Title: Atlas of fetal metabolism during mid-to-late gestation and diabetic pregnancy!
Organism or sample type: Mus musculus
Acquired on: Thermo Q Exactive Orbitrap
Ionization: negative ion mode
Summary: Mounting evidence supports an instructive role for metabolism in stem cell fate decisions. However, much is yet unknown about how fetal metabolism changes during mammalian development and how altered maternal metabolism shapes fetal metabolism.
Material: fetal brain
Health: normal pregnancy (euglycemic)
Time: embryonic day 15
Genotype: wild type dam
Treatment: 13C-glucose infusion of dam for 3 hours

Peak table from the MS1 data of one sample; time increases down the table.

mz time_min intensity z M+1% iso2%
252.467 11.02 2.4e4 - - -
525.923 11.02 2.3e4 - - -
362.976 11.02 2.2e4 - - -
182.980 11.02 1.8e4 - - -
187.144 11.02 1.8e4 - - -
521.954 11.02 1.6e4 - - -
189.123 11.08 4.5e4 - - -
326.059 11.08 3.7e4 - - -
503.958 11.08 3.4e4 - - -
286.067 11.08 3.3e4 - - -
338.047 11.08 1.4e4 - - -
364.983 11.08 1.4e4 - - -
458.946 11.08 1.3e4 - - -
304.060 11.13 1.2e5 - - -
190.991 11.13 7.5e4 - - -
248.022 11.13 5.2e4 1 29 20
370.019 11.13 5.0e4 - - -
462.064 11.13 2.8e4 - - -
182.998 11.13 1.9e4 - - -
238.909 11.13 1.8e4 - - -
204.032 11.13 1.7e4 - - -
260.891 11.13 1.4e4 - - -
422.086 11.19 1.1e5 1 27 11
118.950 11.19 6.1e4 - - -
136.960 11.19 3.5e4 - - -
432.969 11.19 1.8e4 - - -
251.040 11.19 1.7e4 - - -
161.992 11.19 1.5e4 - - -
131.081 11.25 1.3e5 1 9 -
190.988 11.25 4.0e4 - - -
116.981 11.25 2.3e4 - - -
161.007 11.25 2.2e4 - - -
247.962 11.31 4.4e4 - - -
196.927 11.31 2.5e4 - - -
432.124 11.31 2.4e4 - - -
328.057 11.31 2.4e4 - - -
386.032 11.31 1.9e4 - - -
305.046 11.31 1.7e4 - - -
149.985 11.31 1.7e4 - - -
240.869 11.37 2.3e5 - - -
238.869 11.37 1.7e5 - - -
237.870 11.37 1.4e5 - - -
234.871 11.37 1.3e5 - - -
239.870 11.37 9.5e4 - - -
242.871 11.37 8.4e4 - - -
162.892 11.37 4.8e4 - - -
182.898 11.37 4.6e4 - - -
160.891 11.37 3.7e4 - - -
318.847 11.37 3.6e4 - - -
286.012 11.37 2.2e4 - - -
152.925 11.37 2.1e4 - - -
164.894 11.37 2.0e4 - - -
161.892 11.37 1.9e4 - - -
317.847 11.37 1.7e4 - - -
314.846 11.37 1.4e4 - - -
241.869 11.37 1.3e4 - - -
226.107 11.37 1.3e4 - - -
236.869 11.43 8.1e4 - - -
302.050 11.43 5.3e4 - - -
235.952 11.43 4.4e4 - - -
159.892 11.43 3.1e4 - - -
316.846 11.43 3.0e4 - - -
315.847 11.43 2.7e4 - - -
156.893 11.43 2.6e4 - - -
411.088 11.43 2.5e4 - - -
312.848 11.43 2.0e4 - - -
158.891 11.43 2.0e4 - - -
320.849 11.43 1.7e4 - - -
208.933 11.43 1.5e4 - - -
184.936 11.43 1.5e4 - - -
94.991 11.48 8.2e4 - - -
382.951 11.48 1.7e4 - - -
180.951 11.48 1.7e4 - - -
218.029 11.54 4.0e4 - - -
601.007 11.54 3.9e4 - - -
582.034 11.54 3.3e4 1 50 -
585.044 11.54 3.2e4 - - -
289.009 11.54 2.5e4 - - -
404.129 11.54 2.4e4 - - -
252.923 11.54 2.4e4 - - -
622.989 11.54 1.8e4 - - -
113.023 11.54 1.6e4 - - -
497.063 11.60 3.9e4 - - -
184.933 11.60 2.8e4 - - -
187.119 11.60 2.2e4 - - -
237.006 11.60 1.9e4 - - -
94.969 11.60 1.8e4 - - -
543.948 11.72 1.4e5 1 26 17
159.112 11.72 1.1e5 - - -
271.472 11.72 6.1e4 2 28 -
565.929 11.72 2.6e4 - - -
199.105 11.72 2.4e4 - - -
279.072 11.72 2.1e4 - - -
243.095 11.72 1.6e4 - - -
133.017 11.72 1.4e4 - - -
233.081 11.72 1.3e4 - - -
333.078 11.72 1.3e4 - - -
265.077 11.72 1.2e4 - - -
116.922 11.77 1.5e4 - - -
273.890 11.77 1.4e4 - - -
305.069 11.77 1.3e4 - - -
172.916 11.77 1.2e4 - - -
116.893 11.89 1.5e4 - - -
72.968 11.89 1.4e4 - - -
174.916 11.89 1.3e4 - - -
312.901 11.89 1.2e4 - - -
192.910 11.94 1.3e5 - - -
143.914 11.94 7.2e4 - - -
182.929 11.94 4.1e4 - - -
274.879 11.94 2.9e4 - - -
116.914 11.94 2.7e4 - - -
136.948 11.94 2.4e4 - - -
194.939 11.94 2.0e4 - - -
116.923 11.94 1.9e4 - - -
368.869 11.94 1.6e4 - - -
258.890 11.94 1.6e4 - - -
158.974 11.94 1.4e4 - - -
291.892 11.94 1.4e4 - - -
485.196 11.94 1.3e4 - - -
114.932 12.00 1.2e5 - - -
156.941 12.00 1.0e5 - - -
323.144 12.00 9.8e4 1 17 -
196.902 12.00 9.5e4 - - -
94.991 12.00 9.5e4 - - -
140.964 12.00 8.0e4 - - -
273.882 12.00 7.1e4 - - -
118.925 12.00 6.9e4 - - -
290.893 12.00 6.1e4 - - -
224.914 12.00 4.6e4 - - -
350.859 12.00 4.3e4 1 26 -
246.929 12.00 3.2e4 - - -
134.971 12.00 2.9e4 - - -
290.028 12.00 2.8e4 - - -
345.126 12.00 2.5e4 - - -
294.902 12.00 2.1e4 - - -
316.889 12.00 2.0e4 - - -
162.959 12.00 1.8e4 - - -
268.070 12.00 1.6e4 - - -
236.920 12.00 1.3e4 - - -
214.938 12.00 1.2e4 - - -
184.966 12.06 9.0e4 - - -
158.942 12.06 6.5e4 - - -
180.956 12.06 5.2e4 - - -
204.912 12.06 4.7e4 - - -
116.941 12.06 2.9e4 - - -
182.980 12.06 2.9e4 - - -
220.935 12.06 2.8e4 - - -
99.924 12.06 2.4e4 - - -
194.935 12.06 2.1e4 - - -
272.017 12.06 2.0e4 - - -
264.907 12.06 2.0e4 - - -
116.931 12.06 2.0e4 - - -
194.914 12.06 1.9e4 - - -
216.852 12.06 1.5e4 - - -
182.941 12.06 1.4e4 - - -
154.958 12.06 1.3e4 - - -
196.893 12.06 1.3e4 - - -
262.906 12.06 1.3e4 - - -
244.873 12.06 1.2e4 - - -
184.929 12.06 1.2e4 - - -
354.877 12.06 1.2e4 - - -
148.960 12.06 1.2e4 - - -
122.966 12.12 1.7e5 - - -
188.938 12.12 1.1e5 - - -
206.045 12.12 7.5e4 - - -
228.930 12.12 7.0e4 - - -
140.976 12.12 6.6e4 - - -
222.914 12.12 6.1e4 - - -
250.946 12.12 5.4e4 - - -
166.956 12.12 5.0e4 - - -
206.948 12.12 4.9e4 - - -
298.912 12.12 3.7e4 - - -
254.918 12.12 3.4e4 - - -
138.940 12.12 3.2e4 - - -
176.941 12.12 2.7e4 - - -
314.885 12.12 2.5e4 - - -
192.918 12.12 2.4e4 - - -
312.010 12.12 2.4e4 - - -
138.909 12.12 2.3e4 - - -
244.904 12.12 2.0e4 - - -
156.919 12.12 1.9e4 - - -
116.923 12.12 1.8e4 - - -
270.887 12.12 1.8e4 - - -
194.951 12.12 1.6e4 - - -
116.961 12.12 1.5e4 - - -
171.959 12.12 1.4e4 - - -
138.986 12.12 1.3e4 - - -
250.035 12.18 6.3e4 - - -
198.953 12.18 5.1e4 - - -
328.923 12.18 4.9e4 - - -
276.931 12.18 3.4e4 - - -
320.894 12.18 1.8e4 - - -
79.955 12.18 1.3e4 - - -
215.046 12.18 1.3e4 - - -
154.946 12.23 9.7e4 - - -
173.956 12.23 7.5e4 - - -
232.923 12.23 7.0e4 - - -
174.953 12.23 4.8e4 - - -
258.920 12.23 3.5e4 - - -
116.913 12.23 2.6e4 - - -
194.875 12.23 2.2e4 - - -
116.942 12.23 2.0e4 - - -
176.894 12.23 1.7e4 - - -
343.062 12.23 1.7e4 - - -
233.923 12.23 1.2e4 - - -
319.062 12.29 2.2e5 - - -
170.995 12.29 1.5e5 - - -
313.184 12.29 1.1e5 - - -
245.022 12.29 5.7e4 - - -
291.054 12.29 4.7e4 - - -
285.037 12.29 4.0e4 - - -
269.072 12.29 3.5e4 - - -
243.080 12.29 3.1e4 - - -
381.201 12.29 2.3e4 - - -
139.005 12.29 2.3e4 - - -
170.100 12.29 2.1e4 - - -
145.077 12.29 1.7e4 - - -
201.075 12.29 1.5e4 - - -
185.089 12.35 1.6e5 - - -
265.056 12.35 9.7e4 - - -
115.919 12.35 8.1e4 - - -
203.087 12.35 7.7e4 - - -
229.079 12.35 6.8e4 - - -
219.065 12.35 6.7e4 - - -
462.002 12.35 5.8e4 - - -
406.900 12.35 4.7e4 - - -
251.061 12.35 4.0e4 - - -
209.008 12.35 2.3e4 - - -
212.087 12.35 1.9e4 - - -
233.102 12.35 1.8e4 - - -
361.149 12.35 1.6e4 - - -
99.006 12.35 1.3e4 - - -
173.044 12.35 1.2e4 - - -
440.019 12.40 1.2e5 - - -
358.017 12.40 1.1e5 1 15 -
182.955 12.40 8.4e4 - - -
488.134 12.40 8.0e4 - - -
504.112 12.40 5.2e4 - - -
365.027 12.40 4.4e4 - - -
510.129 12.40 3.8e4 - - -
223.087 12.40 3.4e4 - - -
510.115 12.40 3.0e4 - - -
526.093 12.40 2.7e4 - - -
102.062 12.40 2.3e4 - - -
441.967 12.40 2.3e4 - - -
190.989 12.40 1.7e4 - - -
194.028 12.46 2.4e5 - - -
319.906 12.46 1.6e5 1 15 -
182.936 12.46 1.0e5 - - -
182.987 12.46 9.1e4 - - -
701.061 12.46 6.6e4 1 27 -
490.123 12.46 6.4e4 - - -
182.896 12.46 5.4e4 - - -
320.024 12.46 5.3e4 - - -
159.503 12.46 3.9e4 - - -
723.041 12.46 3.7e4 - - -
301.910 12.46 3.3e4 - - -
184.985 12.46 2.9e4 - - -
319.976 12.46 2.8e4 - - -
196.035 12.46 2.7e4 - - -
86.023 12.46 2.2e4 - - -
170.081 12.46 1.8e4 - - -
230.985 12.46 1.7e4 - - -
172.096 12.46 1.4e4 - - -
143.011 12.46 1.3e4 - - -
142.994 12.46 1.3e4 - - -
424.034 12.51 2.4e5 1 22 -
418.038 12.51 2.3e5 1 15 -
137.531 12.51 2.2e5 - - -
685.094 12.51 2.1e5 1 26 9
324.074 12.51 1.9e5 1 36 13
172.060 12.51 1.8e5 - - -
80.015 12.51 1.6e5 - - -
984.178 12.51 1.5e5 1 50 14
679.080 12.51 1.3e5 1 23 15
284.040 12.51 1.3e5 1 15 -
71.238 12.51 1.2e5 - - -
195.032 12.51 8.4e4 - - -
173.007 12.51 8.1e4 - - -
150.520 12.51 7.6e4 - - -
398.037 12.51 6.0e4 - - -
73.680 12.51 5.1e4 - - -
852.215 12.51 5.0e4 - - -
362.029 12.51 5.0e4 - - -
129.027 12.51 4.7e4 - - -
306.063 12.51 4.7e4 - - -
761.087 12.51 4.1e4 - - -
687.069 12.51 3.4e4 - - -
213.063 12.51 3.3e4 - - -
346.057 12.51 3.2e4 - - -
71.237 12.51 3.1e4 - - -
73.679 12.51 2.1e4 - - -
152.070 12.51 1.9e4 - - -
188.091 12.51 1.9e4 - - -
156.101 12.51 1.8e4 - - -
80.266 12.51 1.7e4 - - -
137.023 12.51 1.7e4 - - -
127.075 12.51 1.7e4 - - -
521.547 12.51 1.6e4 - - -
126.054 12.51 1.5e4 - - -
169.085 12.51 1.4e4 - - -
191.047 12.51 1.3e4 - - -
441.009 12.51 1.3e4 - - -
319.993 12.56 2.2e5 1 18 -
502.011 12.56 1.3e5 1 22 -
319.983 12.56 1.2e5 - - -
196.060 12.56 1.1e5 - - -
342.030 12.56 1.0e5 1 16 -
531.147 12.56 9.5e4 1 25 -
302.108 12.56 9.4e4 - - -
380.027 12.56 8.6e4 - - -
665.088 12.56 6.6e4 - - -
320.097 12.56 6.5e4 - - -
320.030 12.56 5.8e4 - - -
302.036 12.56 4.8e4 - - -
417.991 12.56 4.8e4 - - -
301.988 12.56 4.6e4 - - -
107.520 12.56 4.3e4 - - -
129.515 12.56 3.5e4 - - -
75.513 12.56 2.8e4 - - -
874.196 12.56 2.8e4 - - -
172.023 12.56 2.8e4 - - -
301.979 12.56 2.3e4 - - -
127.050 12.56 2.2e4 - - -
489.137 12.56 2.1e4 - - -
171.076 12.56 1.9e4 - - -
100.039 12.56 1.7e4 - - -
478.003 12.56 1.7e4 - - -
187.096 12.56 1.5e4 - - -
360.041 12.56 1.5e4 - - -
113.034 12.56 1.4e4 - - -
441.981 12.56 1.4e4 - - -
134.893 12.56 1.3e4 - - -
182.990 12.62 1.0e5 - - -
358.007 12.62 8.3e4 - - -
423.037 12.62 7.5e4 - - -
362.017 12.62 4.0e4 - - -
184.987 12.62 3.6e4 - - -
182.928 12.62 3.0e4 - - -
535.993 12.62 2.8e4 - - -
896.177 12.62 1.8e4 - - -
129.999 12.62 1.6e4 - - -
185.080 12.62 1.6e4 - - -
254.248 12.62 1.2e4 - - -
132.965 12.62 1.2e4 - - -
182.955 12.67 8.3e4 - - -
440.006 12.67 6.1e4 - - -
707.075 12.67 5.5e4 1 35 -
553.130 12.67 5.2e4 - - -
306.165 12.67 5.2e4 - - -
244.165 12.67 3.8e4 - - -
184.951 12.67 2.9e4 - - -
446.016 12.67 2.4e4 - - -
354.022 12.67 2.3e4 - - -
783.066 12.67 2.3e4 - - -
182.995 12.67 1.9e4 - - -
512.105 12.67 1.9e4 - - -
729.053 12.67 1.7e4 - - -
250.144 12.67 1.4e4 - - -
386.006 12.73 6.4e4 - - -
364.012 12.73 5.3e4 1 40 -
379.999 12.73 3.9e4 - - -
461.987 12.73 3.2e4 - - -
379.987 12.73 2.6e4 - - -
457.018 12.73 1.6e4 - - -
213.184 12.73 1.4e4 - - -
385.994 12.79 2.3e4 - - -
285.036 12.79 2.3e4 - - -
313.184 12.79 1.8e4 - - -
557.975 12.79 1.7e4 - - -
274.879 12.79 1.5e4 - - -
131.070 12.79 1.5e4 - - -
243.080 12.79 1.5e4 - - -
254.980 12.79 1.4e4 - - -
251.061 12.79 1.4e4 - - -
195.904 12.84 1.8e5 1 7 -
272.882 12.84 1.7e5 - - -
192.910 12.84 5.7e4 - - -
494.171 12.84 4.9e4 - - -
516.154 12.84 4.2e4 - - -
273.882 12.84 3.3e4 - - -
336.897 12.84 2.5e4 - - -
538.136 12.84 2.4e4 - - -
184.951 12.84 2.4e4 - - -
350.859 12.84 1.9e4 - - -
115.919 12.84 1.3e4 - - -
113.059 12.84 1.2e4 - - -
319.062 12.89 8.4e4 - - -
183.028 12.89 6.2e4 - - -
112.936 12.89 4.6e4 - - -
196.902 12.89 4.0e4 - - -
341.190 12.89 3.6e4 - - -
290.893 12.89 2.5e4 - - -
173.094 12.89 1.5e4 - - -
94.991 12.95 1.6e5 - - -
173.163 12.95 2.1e4 - - -
173.044 12.95 1.5e4 - - -
131.081 13.00 2.4e5 1 5 -
369.196 13.00 1.3e5 1 16 -
235.077 13.00 1.2e5 - - -
